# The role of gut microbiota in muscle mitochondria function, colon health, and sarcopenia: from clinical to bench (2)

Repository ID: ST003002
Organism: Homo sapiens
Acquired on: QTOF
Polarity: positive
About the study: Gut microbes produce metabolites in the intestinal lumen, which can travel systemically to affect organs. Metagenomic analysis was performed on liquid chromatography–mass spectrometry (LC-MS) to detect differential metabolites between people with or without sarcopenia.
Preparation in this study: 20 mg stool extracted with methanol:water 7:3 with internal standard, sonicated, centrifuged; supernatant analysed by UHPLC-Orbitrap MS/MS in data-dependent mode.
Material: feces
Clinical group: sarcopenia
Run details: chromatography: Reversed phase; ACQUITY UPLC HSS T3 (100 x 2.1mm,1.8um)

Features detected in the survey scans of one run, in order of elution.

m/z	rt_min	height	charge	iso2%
295.137	1.28	4.6e2	-	-
288.154	1.28	4.6e2	-	-
302.207	1.28	3.7e2	-	-
227.139	1.28	3.6e2	-	-
253.154	1.28	3.6e2	-	-
73.066	1.28	3.1e2	-	-
246.019	1.28	2.8e2	-	-
185.997	1.29	1.4e3	-	-
559.149	1.29	1.3e3	-	-
173.066	1.29	9.0e2	-	-
255.170	1.29	8.0e2	-	-
382.147	1.29	7.7e2	-	-
367.055	1.29	6.7e2	-	-
192.017	1.29	5.7e2	-	-
94.040	1.29	5.3e2	-	-
168.088	1.29	5.2e2	-	-
56.966	1.29	4.6e2	-	-
113.034	1.29	4.6e2	-	-
537.166	1.29	4.3e2	-	-
354.177	1.29	4.1e2	-	-
198.113	1.29	3.4e2	-	-
281.149	1.29	3.4e2	-	-
111.055	1.30	1.7e3	-	-
110.035	1.30	1.0e3	-	-
375.212	1.30	4.5e2	-	-
82.015	1.30	3.3e2	-	-
143.082	1.30	3.2e2	-	-
129.066	1.31	9.2e2	-	-
151.061	1.31	7.9e2	-	-
93.070	1.31	6.9e2	-	-
91.055	1.31	6.7e2	-	-
208.098	1.31	4.6e2	-	-
217.118	1.31	3.9e2	-	-
306.080	1.31	1.3e3	-	-
103.054	1.31	1.2e3	-	-
77.039	1.31	1.0e3	-	-
153.040	1.31	8.4e2	-	-
173.165	1.31	8.4e2	-	-
74.061	1.31	5.1e2	-	-
147.047	1.31	3.7e2	-	-
322.055	1.32	7.3e2	-	-
135.030	1.32	5.8e2	-	-
68.994	1.32	3.5e2	-	-
191.022	1.32	3.5e2	-	-
144.066	1.32	3.5e2	-	-
194.082	1.32	3.4e2	-	-
198.088	1.32	2.9e2	-	-
230.222	1.33	1.4e3	-	-
167.081	1.33	6.1e2	-	-
214.118	1.33	4.5e2	-	-
300.155	1.33	4.1e2	-	-
221.129	1.33	3.8e2	-	-
201.123	1.33	3.6e2	-	-
127.087	1.34	1.3e3	-	-
112.063	1.34	5.8e2	-	-
258.992	1.34	4.7e2	-	-
245.100	1.34	4.5e2	-	-
334.978	1.34	3.5e2	-	-
141.006	1.34	2.9e2	-	-
200.023	1.34	2.5e2	-	-
212.091	1.35	8.9e2	-	-
210.113	1.35	6.3e2	-	-
125.071	1.35	6.1e2	-	-
252.084	1.36	1.4e3	-	-
127.050	1.36	1.2e3	-	-
98.060	1.36	4.7e2	-	-
240.126	1.36	3.0e2	-	-
150.092	1.36	2.9e2	-	-
194.117	1.37	5.2e2	-	-
223.080	1.37	4.3e2	-	-
91.015	1.37	3.7e2	-	-
181.133	1.37	3.5e2	-	-
98.962	1.38	4.7e2	-	-
187.155	1.38	4.5e2	-	-
158.082	1.38	4.0e2	-	-
51.477	1.38	3.2e2	-	-
136.039	1.39	1.8e3	-	-
126.067	1.39	1.1e3	-	-
111.984	1.39	2.7e2	-	-
229.118	1.40	1.4e3	-	-
217.105	1.40	4.1e2	-	-
123.055	1.41	1.0e3	-	-
210.076	1.41	9.2e2	-	-
141.065	1.41	8.6e2	-	-
272.123	1.41	5.5e2	-	-
267.097	1.41	9.9e2	-	-
146.081	1.41	4.5e2	-	-
390.176	1.41	4.4e2	-	-
94.065	1.41	3.4e2	-	-
168.063	1.42	9.9e2	-	-
150.055	1.42	7.0e2	-	-
190.143	1.42	4.6e2	-	-
225.123	1.42	3.7e2	-	-
142.954	1.42	3.7e2	-	-
126.998	1.42	3.6e2	-	-
159.076	1.42	3.5e2	-	-
217.155	1.43	1.5e3	-	-
275.075	1.43	8.8e2	-	-
291.048	1.43	7.2e2	-	-
253.092	1.43	4.5e2	-	-
